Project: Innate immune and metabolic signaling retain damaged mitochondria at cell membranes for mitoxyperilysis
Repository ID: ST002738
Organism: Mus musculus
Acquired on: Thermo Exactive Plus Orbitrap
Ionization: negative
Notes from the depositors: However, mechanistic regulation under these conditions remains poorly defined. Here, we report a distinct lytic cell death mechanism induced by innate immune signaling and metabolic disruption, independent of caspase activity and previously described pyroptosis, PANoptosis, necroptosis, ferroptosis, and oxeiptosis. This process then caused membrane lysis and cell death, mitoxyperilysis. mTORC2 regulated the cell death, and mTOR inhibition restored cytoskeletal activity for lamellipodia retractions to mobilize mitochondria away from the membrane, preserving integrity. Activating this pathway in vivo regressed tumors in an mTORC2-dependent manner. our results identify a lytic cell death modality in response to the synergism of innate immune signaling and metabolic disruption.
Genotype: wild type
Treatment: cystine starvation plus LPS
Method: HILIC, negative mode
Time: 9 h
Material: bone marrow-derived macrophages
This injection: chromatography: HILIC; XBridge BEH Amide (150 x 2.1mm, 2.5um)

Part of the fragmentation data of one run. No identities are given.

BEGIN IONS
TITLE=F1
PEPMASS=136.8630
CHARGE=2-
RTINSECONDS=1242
59.013 2
78.959 2
92.977 3
93.034 2
94.981 1
136.863 100
END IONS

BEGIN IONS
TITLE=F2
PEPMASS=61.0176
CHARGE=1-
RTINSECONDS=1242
61.018 100
END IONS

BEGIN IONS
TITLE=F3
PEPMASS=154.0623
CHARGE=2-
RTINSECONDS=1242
67.030 2
72.009 5
78.959 36
80.038 3
81.046 5
93.046 29
96.970 4
108.057 5
109.041 3
110.072 12
118.041 1
136.052 8
137.036 28
154.062 100
END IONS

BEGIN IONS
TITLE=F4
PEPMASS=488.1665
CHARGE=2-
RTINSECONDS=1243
71.013 19
73.029 10
89.024 25
96.009 16
101.024 38
113.036 100
119.035 31
131.046 46
153.067 52
161.046 14
179.046 11
179.056 31
196.073 20
197.057 24
214.084 15
221.067 56
262.093 10
311.100 19
END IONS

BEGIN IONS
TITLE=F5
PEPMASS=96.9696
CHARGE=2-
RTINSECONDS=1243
78.959 100
96.970 23
END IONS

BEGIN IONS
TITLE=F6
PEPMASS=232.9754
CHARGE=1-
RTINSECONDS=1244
59.013 100
188.986 7
203.124 2
END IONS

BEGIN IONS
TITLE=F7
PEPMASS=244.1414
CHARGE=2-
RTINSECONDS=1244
58.040 4
59.013 2
78.959 4
87.056 11
131.083 8
158.130 52
173.104 9
183.125 3
184.109 4
202.120 100
227.115 6
244.141 31
END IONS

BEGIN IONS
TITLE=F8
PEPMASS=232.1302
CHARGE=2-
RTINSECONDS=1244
59.013 86
74.024 14
78.959 3
145.098 14
158.130 43
170.130 30
184.109 10
187.989 6
202.120 100
232.130 15
END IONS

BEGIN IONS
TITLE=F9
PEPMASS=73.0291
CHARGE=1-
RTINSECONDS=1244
54.047 1
69.065 1
73.029 100
END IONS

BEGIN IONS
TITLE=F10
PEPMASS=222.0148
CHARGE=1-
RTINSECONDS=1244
78.959 100
123.902 13
140.012 77
END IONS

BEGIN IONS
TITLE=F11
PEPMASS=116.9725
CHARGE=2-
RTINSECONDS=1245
59.013 35
71.050 4
72.980 2
73.029 100
80.617 2
91.632 14
99.009 10
99.609 2
99.926 5
105.753 2
123.885 2
END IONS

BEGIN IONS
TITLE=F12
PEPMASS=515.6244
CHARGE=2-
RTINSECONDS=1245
89.024 32
101.024 46
119.035 39
131.035 15
161.045 17
179.056 66
221.067 100
221.982 13
226.013 12
255.040 83
280.024 32
297.050 38
299.029 39
341.040 85
383.119 15
385.030 73
386.034 10
434.708 10
END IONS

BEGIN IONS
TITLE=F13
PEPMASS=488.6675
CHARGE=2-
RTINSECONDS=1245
71.013 8
89.024 25
96.009 7
101.024 44
113.036 100
114.039 15
119.035 25
131.046 46
153.067 52
161.046 20
179.046 8
179.056 19
196.073 9
197.057 16
214.084 8
221.067 46
222.069 13
311.099 10
END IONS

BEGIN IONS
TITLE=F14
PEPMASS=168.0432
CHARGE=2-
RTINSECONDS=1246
78.959 100
168.043 4
END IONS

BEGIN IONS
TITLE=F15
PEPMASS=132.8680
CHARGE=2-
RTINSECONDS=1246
71.013 2
72.993 1
89.024 1
115.004 5
132.868 100
END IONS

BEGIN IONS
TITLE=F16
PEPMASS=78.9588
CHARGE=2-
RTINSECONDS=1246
78.959 100
END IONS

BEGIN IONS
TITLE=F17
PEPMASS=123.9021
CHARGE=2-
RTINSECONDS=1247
123.902 100
124.007 2
124.041 1
END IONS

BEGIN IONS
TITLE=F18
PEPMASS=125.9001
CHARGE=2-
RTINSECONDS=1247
125.900 100
END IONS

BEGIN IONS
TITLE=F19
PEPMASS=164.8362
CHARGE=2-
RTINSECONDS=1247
75.008 1
82.513 1
93.034 1
96.969 1
108.642 1
121.030 2
134.908 1
135.184 1
164.836 100
END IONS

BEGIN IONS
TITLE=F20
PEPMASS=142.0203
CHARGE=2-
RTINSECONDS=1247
59.013 93
60.017 100
78.959 6
80.963 16
END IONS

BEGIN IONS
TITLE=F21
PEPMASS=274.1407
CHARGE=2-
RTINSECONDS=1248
84.045 4
127.051 36
128.035 67
144.115 8
145.098 100
167.969 4
169.985 4
188.104 3
195.114 8
212.141 26
212.161 20
213.124 28
216.135 36
230.151 10
256.130 68
256.150 10
257.114 4
274.141 72
END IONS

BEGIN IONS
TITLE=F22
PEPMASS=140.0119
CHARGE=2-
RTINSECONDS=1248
78.959 100
140.012 8
END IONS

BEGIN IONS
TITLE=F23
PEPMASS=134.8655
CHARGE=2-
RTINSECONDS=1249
75.008 1
134.865 100
END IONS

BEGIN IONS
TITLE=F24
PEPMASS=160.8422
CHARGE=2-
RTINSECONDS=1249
57.034 1
59.013 1
78.959 1
99.045 1
160.842 100
END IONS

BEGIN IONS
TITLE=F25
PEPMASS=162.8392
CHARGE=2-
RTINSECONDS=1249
91.633 1
162.839 100
END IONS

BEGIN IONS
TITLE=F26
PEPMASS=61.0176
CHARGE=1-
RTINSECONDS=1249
61.018 100
END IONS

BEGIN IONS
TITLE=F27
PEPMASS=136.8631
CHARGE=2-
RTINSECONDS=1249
59.013 2
78.959 2
92.977 2
93.034 1
94.981 1
136.863 100
END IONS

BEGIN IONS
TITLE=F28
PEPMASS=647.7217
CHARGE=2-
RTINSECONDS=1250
96.009 19
101.024 41
113.025 14
119.025 7
119.035 16
125.025 12
127.051 79
131.035 8
153.067 22
161.046 11
179.047 100
179.056 24
221.066 23
307.105 29
323.099 8
325.116 40
383.120 50
545.172 61
END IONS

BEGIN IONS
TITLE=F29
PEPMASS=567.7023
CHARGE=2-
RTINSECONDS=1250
89.024 10
96.009 4
101.024 17
101.072 4
113.024 7
119.035 12
127.051 13
131.035 5
145.062 100
153.067 5
161.046 8
179.047 5
179.056 19
202.072 2
221.067 31
262.093 5
325.116 15
343.126 7
END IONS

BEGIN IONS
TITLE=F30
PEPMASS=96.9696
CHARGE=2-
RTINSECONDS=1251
78.959 100
96.970 23
END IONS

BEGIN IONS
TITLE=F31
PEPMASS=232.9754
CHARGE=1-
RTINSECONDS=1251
59.013 100
188.986 6
END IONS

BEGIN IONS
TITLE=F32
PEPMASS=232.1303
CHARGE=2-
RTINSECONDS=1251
59.013 100
74.024 12
78.959 6
145.098 14
158.130 37
170.130 25
184.109 10
187.989 5
202.120 86
232.130 14
END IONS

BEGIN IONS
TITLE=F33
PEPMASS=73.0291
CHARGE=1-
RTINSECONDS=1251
57.919 1
73.029 100
END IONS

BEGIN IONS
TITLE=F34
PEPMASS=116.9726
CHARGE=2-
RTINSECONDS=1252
59.013 23
71.050 3
73.029 100
99.009 10
99.926 11
110.915 2
END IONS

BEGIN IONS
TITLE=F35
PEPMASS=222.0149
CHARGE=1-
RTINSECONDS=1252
78.959 100
123.902 18
140.012 75
END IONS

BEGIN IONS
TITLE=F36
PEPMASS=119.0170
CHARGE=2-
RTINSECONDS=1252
59.013 1
60.975 3
73.029 1
76.970 35
94.981 13
101.006 3
117.001 1
119.017 100
137.028 3
END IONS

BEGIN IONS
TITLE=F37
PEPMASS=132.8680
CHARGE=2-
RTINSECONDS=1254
71.013 2
72.993 1
115.004 5
132.868 100
END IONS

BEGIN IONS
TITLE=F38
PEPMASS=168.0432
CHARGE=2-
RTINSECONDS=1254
78.959 100
168.043 5
END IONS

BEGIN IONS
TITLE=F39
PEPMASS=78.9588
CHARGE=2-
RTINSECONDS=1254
78.959 100
END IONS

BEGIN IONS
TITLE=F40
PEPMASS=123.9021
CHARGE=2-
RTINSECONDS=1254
74.136 1
79.957 1
123.902 100
END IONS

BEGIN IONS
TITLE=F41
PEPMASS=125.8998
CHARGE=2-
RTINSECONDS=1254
125.900 100
END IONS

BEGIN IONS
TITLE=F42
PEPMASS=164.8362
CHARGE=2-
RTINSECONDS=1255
53.583 1
56.300 1
75.008 1
93.034 2
98.968 1
112.434 1
121.030 1
129.417 1
153.734 1
157.704 1
164.836 100
END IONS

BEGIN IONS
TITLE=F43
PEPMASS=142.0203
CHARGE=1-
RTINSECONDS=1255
59.013 100
60.017 100
78.959 4
80.963 12
END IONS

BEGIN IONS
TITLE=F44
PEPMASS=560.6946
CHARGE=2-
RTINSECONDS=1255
89.024 33
96.009 29
101.024 59
113.025 23
113.036 100
119.035 40
131.046 46
153.067 56
161.046 28
179.047 41
179.056 49
196.073 19
197.057 23
221.067 76
295.141 39
311.100 31
313.152 21
383.119 20
END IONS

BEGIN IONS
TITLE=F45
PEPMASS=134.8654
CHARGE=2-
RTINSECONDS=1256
75.008 1
134.865 100
END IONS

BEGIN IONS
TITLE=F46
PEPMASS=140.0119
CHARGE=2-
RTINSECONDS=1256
78.959 100
140.012 9
END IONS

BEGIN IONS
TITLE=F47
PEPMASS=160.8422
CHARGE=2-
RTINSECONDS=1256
57.034 1
99.045 1
116.918 1
160.842 100
END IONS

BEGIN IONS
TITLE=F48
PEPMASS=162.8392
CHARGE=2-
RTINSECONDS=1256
91.633 1
119.050 1
162.839 100
END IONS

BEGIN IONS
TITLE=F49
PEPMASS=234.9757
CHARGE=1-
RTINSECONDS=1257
59.013 100
131.973 10
175.963 7
END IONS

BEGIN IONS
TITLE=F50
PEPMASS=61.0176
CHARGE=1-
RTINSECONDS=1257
61.018 100
END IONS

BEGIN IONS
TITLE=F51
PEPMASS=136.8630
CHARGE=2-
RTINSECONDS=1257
59.013 2
78.959 3
92.977 2
93.034 1
94.980 1
136.863 100
END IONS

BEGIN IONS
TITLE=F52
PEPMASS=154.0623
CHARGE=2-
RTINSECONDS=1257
67.030 3
72.009 5
78.959 24
80.038 1
81.046 4
93.046 29
96.969 6
103.691 1
104.819 1
108.057 5
109.041 2
110.072 9
136.052 8
137.036 29
154.062 100
END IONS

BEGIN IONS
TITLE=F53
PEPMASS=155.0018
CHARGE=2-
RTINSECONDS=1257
59.013 5
73.029 4
78.959 42
94.049 10
96.970 100
136.918 12
138.039 6
END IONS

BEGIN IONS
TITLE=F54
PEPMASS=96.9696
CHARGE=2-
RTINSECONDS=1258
78.959 100
96.970 23
END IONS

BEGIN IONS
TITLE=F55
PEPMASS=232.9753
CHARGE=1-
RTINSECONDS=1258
59.013 100
188.986 7
END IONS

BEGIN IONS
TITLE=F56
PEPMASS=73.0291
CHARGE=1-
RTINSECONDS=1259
72.993 4
73.029 100
END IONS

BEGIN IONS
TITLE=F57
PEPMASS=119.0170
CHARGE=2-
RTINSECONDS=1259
59.013 2
60.975 2
76.970 38
91.633 1
94.981 13
101.006 3
111.491 1
117.001 3
119.017 100
137.028 3
END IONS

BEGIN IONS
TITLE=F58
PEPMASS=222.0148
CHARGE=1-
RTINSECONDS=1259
78.959 100
123.902 20
140.012 83
END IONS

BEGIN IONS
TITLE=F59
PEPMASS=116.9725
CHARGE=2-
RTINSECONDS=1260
50.475 2
56.254 2
59.013 32
64.401 2
65.423 2
71.050 3
73.029 100
77.545 3
78.656 3
87.045 3
91.632 3
91.634 3
91.918 2
99.009 6
99.926 11
101.615 2
113.788 3
121.642 3
END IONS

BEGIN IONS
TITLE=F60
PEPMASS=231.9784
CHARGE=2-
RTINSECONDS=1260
59.013 100
74.024 6
78.959 7
145.098 12
158.130 16
170.130 10
184.109 3
187.989 10
202.120 47
END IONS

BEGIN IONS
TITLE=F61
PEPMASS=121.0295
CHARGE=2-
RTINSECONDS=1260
50.973 1
52.724 1
65.586 1
68.168 1
68.874 1
72.609 1
81.504 1
93.035 3
100.215 1
113.141 1
121.030 100
133.886 1
136.026 1
END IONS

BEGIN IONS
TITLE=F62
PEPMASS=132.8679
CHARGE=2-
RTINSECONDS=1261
71.013 2
115.004 5
132.868 100
END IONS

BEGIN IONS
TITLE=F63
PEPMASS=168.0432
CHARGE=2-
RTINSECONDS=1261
78.959 100
168.043 5
END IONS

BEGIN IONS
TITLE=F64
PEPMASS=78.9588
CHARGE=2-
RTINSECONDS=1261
78.959 100
END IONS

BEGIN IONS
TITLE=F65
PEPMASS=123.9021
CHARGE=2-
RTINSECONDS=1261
74.134 1
123.902 100
END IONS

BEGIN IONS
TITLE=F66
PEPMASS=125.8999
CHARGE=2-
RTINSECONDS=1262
125.900 100
END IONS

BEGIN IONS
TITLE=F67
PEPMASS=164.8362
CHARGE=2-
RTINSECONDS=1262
59.013 1
91.634 1
93.035 1
97.968 1
98.536 1
121.029 3
121.066 1
162.129 1
164.836 100
169.580 1
END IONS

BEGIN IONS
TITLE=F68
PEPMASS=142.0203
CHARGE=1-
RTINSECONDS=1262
59.013 100
60.017 96
78.959 4
80.963 13
END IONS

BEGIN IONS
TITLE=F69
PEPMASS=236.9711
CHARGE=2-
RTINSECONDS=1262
59.013 100
79.957 12
133.968 8
177.958 5
END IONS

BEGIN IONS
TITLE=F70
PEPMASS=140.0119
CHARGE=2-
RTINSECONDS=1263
78.959 100
140.012 9
END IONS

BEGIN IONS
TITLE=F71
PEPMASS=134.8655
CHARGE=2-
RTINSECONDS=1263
75.008 1
134.865 100
END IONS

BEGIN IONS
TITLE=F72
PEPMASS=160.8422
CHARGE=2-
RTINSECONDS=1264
78.959 1
99.045 1
160.842 100
END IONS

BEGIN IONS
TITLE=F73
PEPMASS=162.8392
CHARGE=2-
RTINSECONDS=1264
119.050 1
162.839 100
END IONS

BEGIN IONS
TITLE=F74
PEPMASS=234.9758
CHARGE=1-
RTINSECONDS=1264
59.013 100
131.973 10
175.963 7
END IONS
